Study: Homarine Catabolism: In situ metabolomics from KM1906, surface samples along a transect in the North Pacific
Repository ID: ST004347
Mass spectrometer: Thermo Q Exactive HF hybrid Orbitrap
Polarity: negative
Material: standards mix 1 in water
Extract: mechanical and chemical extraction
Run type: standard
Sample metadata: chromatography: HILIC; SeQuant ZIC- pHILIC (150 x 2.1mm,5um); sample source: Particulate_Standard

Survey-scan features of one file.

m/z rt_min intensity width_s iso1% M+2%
95.979 21.73 1.1e6 6 - -
82.029 21.73 7.6e5 25 - -
86.024 21.73 4.5e5 23 - -
61.987 21.75 1.8e6 12 - -
80.964 21.75 5.9e5 49 - -
132.056 21.76 1.6e6 16 - -
109.040 21.78 2.5e6 25 - -
91.029 21.78 1.2e6 26 - -
118.040 21.78 4.8e5 23 - -
81.045 21.83 4.2e5 16 - -
214.082 21.87 4.4e5 7 - -
83.024 21.92 1.9e6 20 - -
68.013 21.92 1.1e6 15 - -
122.035 21.92 8.2e5 26 - -
95.024 21.92 4.6e5 30 - -
125.035 21.92 4.5e5 20 - -
61.987 21.93 1.9e6 11 - -
95.979 21.93 9.3e5 11 - -
136.051 21.93 9.1e5 24 - -
108.019 21.93 4.1e5 24 - -
